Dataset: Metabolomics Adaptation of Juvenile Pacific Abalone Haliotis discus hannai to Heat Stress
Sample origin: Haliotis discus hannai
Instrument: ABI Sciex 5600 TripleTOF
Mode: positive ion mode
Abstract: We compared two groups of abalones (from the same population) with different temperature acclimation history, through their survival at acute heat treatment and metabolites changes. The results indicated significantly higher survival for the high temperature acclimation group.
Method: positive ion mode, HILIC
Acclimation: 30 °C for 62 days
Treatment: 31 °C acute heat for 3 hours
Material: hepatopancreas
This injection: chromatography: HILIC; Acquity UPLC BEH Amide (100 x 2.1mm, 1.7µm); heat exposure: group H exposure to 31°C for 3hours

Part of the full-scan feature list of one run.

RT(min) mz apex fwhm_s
1.69 393.149 1.0e4 14
1.69 455.349 2.8e3 22
1.69 299.200 2.6e3 10
1.69 99.079 1.9e3 13
1.70 524.319 7.2e3 17
1.70 351.251 5.7e3 9
1.70 1123.464 4.6e3 4
1.70 609.208 3.3e3 6
1.71 61.039 3.0e3 4
1.71 506.259 2.1e3 15
1.71 138.054 1.9e3 10
1.71 343.196 1.8e3 12
1.72 1176.433 1.0e4 4
1.72 585.246 3.8e3 6
1.73 476.305 9.3e3 10
1.73 430.263 6.3e3 15
1.73 585.251 4.2e3 9
1.73 586.217 3.6e3 9
1.73 285.252 3.6e3 67
1.73 220.026 2.9e3 9
1.73 153.054 2.2e3 5
1.73 595.323 1.9e3 8
1.74 333.204 5.4e3 10
1.74 156.058 2.3e3 12
1.76 321.241 1.4e4 4
1.76 369.262 4.5e3 9
1.76 424.213 2.9e3 10
1.77 212.127 2.8e3 38
1.77 352.252 2.7e3 8
1.77 289.178 2.4e3 8
1.77 108.054 2.2e3 5
1.77 101.078 2.1e3 23
1.77 162.065 1.9e3 18
1.78 111.043 1.4e4 67
1.78 619.213 3.8e3 7
1.78 315.194 3.6e3 16
1.78 172.060 3.1e3 47
1.78 110.059 2.3e3 12
1.78 324.227 2.2e3 17
1.78 142.042 2.0e3 8
1.78 252.194 2.0e3 3
1.78 647.211 1.8e3 11
1.79 231.169 1.5e4 26
1.79 167.078 1.1e4 15
1.79 154.042 8.5e3 44
1.79 249.156 7.6e3 17
1.79 148.038 6.2e3 18
1.79 214.142 4.3e3 14
1.79 176.055 3.8e3 8
1.79 285.143 3.5e3 5
1.79 184.131 3.4e3 16
1.79 107.048 3.2e3 3
1.79 569.235 1.8e3 5
1.79 319.073 1.8e3 17
1.79 241.002 1.7e3 18
1.81 470.294 1.3e4 15
1.81 84.044 1.0e4 6
1.81 361.243 9.8e3 12
1.81 283.175 8.7e3 14
1.81 237.156 7.3e3 16
1.81 245.094 6.6e3 24
1.81 216.177 5.6e3 70
1.81 229.153 5.6e3 47
1.81 201.122 5.3e3 13
1.81 143.080 5.0e3 7
1.81 328.258 4.6e3 69
1.81 386.122 4.5e3 7
1.81 337.106 4.5e3 15
1.81 531.237 3.7e3 7
1.81 232.128 3.4e3 4
1.81 152.069 2.8e3 22
1.81 570.360 2.7e3 7
1.81 210.078 2.6e3 8
1.81 215.058 2.4e3 25
1.81 607.215 2.0e3 10
1.81 196.132 1.8e3 72
1.81 211.143 1.7e3 28
1.81 574.279 1.7e3 5
1.82 250.092 1.4e4 7
1.82 581.235 6.5e3 5
1.82 422.197 5.2e3 5
1.82 310.210 2.8e3 6
1.82 637.261 2.3e3 7
1.82 326.206 2.1e3 58
1.82 185.129 1.7e3 6
1.83 441.341 1.0e4 10
1.83 604.250 3.0e3 7
1.83 596.173 3.0e3 6
1.83 301.221 2.7e3 7
1.83 388.176 2.4e3 9
1.83 613.201 2.4e3 4
1.83 598.172 2.2e3 5
1.83 157.074 2.1e3 5
1.84 170.152 6.8e3 81
1.84 1179.420 4.0e3 7
1.84 248.112 3.9e3 8
1.84 599.175 2.0e3 7
1.84 232.171 2.0e3 8
1.84 600.172 1.9e3 6
1.86 256.299 1.8e4 24
1.86 187.069 9.6e3 4
1.86 365.189 6.3e3 11
1.86 583.252 5.5e3 15
1.86 170.043 4.7e3 4
1.86 304.185 4.6e3 8
1.86 110.023 4.2e3 4
1.86 597.180 3.8e3 4
1.86 308.134 2.7e3 6
1.86 222.042 2.5e3 7
1.86 377.324 2.2e3 10
1.86 220.081 1.9e3 5
1.87 204.096 1.2e4 3
1.87 548.391 4.9e3 5
1.87 544.358 4.2e3 5
1.87 357.141 4.1e3 4
1.87 504.364 2.5e3 4
1.87 744.265 2.3e3 3
1.88 307.098 1.4e4 4
1.88 856.580 9.8e3 8
1.88 176.034 9.5e3 4
1.88 854.565 8.0e3 6
1.88 320.180 6.9e3 8
1.88 303.165 6.0e3 7
1.88 605.235 5.4e3 13
1.88 330.200 3.3e3 15
1.88 675.420 3.0e3 3
1.88 300.191 2.9e3 11
1.88 742.251 2.9e3 4
1.88 192.008 1.8e3 4
1.89 113.033 5.4e3 5
1.89 356.350 3.9e3 4
1.89 262.138 3.9e3 6
1.89 257.112 2.4e3 4
1.89 882.596 2.0e3 7
1.89 537.273 1.9e3 6
1.89 134.070 1.7e3 25
1.90 826.534 9.1e3 6
1.90 858.595 6.3e3 8
1.90 635.247 5.9e3 5
1.90 310.137 4.5e3 3
1.90 776.555 4.1e3 6
1.90 126.065 4.0e3 3
1.90 529.221 3.8e3 8
1.90 136.020 3.5e3 25
1.90 221.091 3.5e3 6
1.90 542.342 3.4e3 4
1.90 959.609 3.4e3 4
1.90 276.071 3.1e3 7
1.90 961.624 2.7e3 5
1.90 1177.410 2.6e3 7
1.90 302.169 2.5e3 11
1.92 860.612 8.0e3 7
1.92 475.323 7.5e3 23
1.92 862.626 6.7e3 8
1.92 345.211 5.6e3 11
1.92 340.148 5.1e3 8
1.92 612.183 5.0e3 6
1.92 933.597 3.8e3 6
1.92 602.236 3.7e3 11
1.92 1177.399 3.5e3 7
1.92 326.377 3.1e3 3
1.92 935.608 2.5e3 5
1.92 848.614 2.0e3 8
1.92 560.305 1.9e3 20
1.92 896.610 1.8e3 6
1.92 748.523 1.7e3 6
1.93 750.538 1.0e4 7
1.93 564.357 8.0e3 8
1.93 528.424 7.3e3 4
1.93 403.217 2.1e3 8
1.93 772.523 1.7e3 5
1.94 800.518 1.8e4 6
1.94 324.154 1.1e4 7
1.94 764.555 8.5e3 4
1.94 472.274 3.3e3 4
1.94 385.244 2.1e3 8
1.94 367.245 1.9e3 13
1.95 159.076 1.8e4 4
1.95 177.085 1.3e4 5
1.95 820.581 8.8e3 7
1.95 314.243 5.3e3 21
1.95 585.251 3.7e3 7
1.95 486.376 2.5e3 4
1.95 288.288 2.0e3 4
1.95 381.173 1.8e3 6
1.96 120.064 1.8e4 5
1.96 837.614 1.2e4 7
1.96 792.548 1.1e4 5
1.96 822.597 7.6e3 8
1.96 513.299 7.5e3 9
1.96 603.223 7.5e3 9
1.96 604.224 4.8e3 5
1.96 724.523 4.7e3 5
1.96 81.044 2.8e3 26
1.96 252.121 2.5e3 10
1.96 273.198 2.5e3 15
1.96 816.546 2.4e3 7
1.96 467.320 2.4e3 9
1.96 223.095 2.1e3 49
1.96 514.408 1.8e3 3
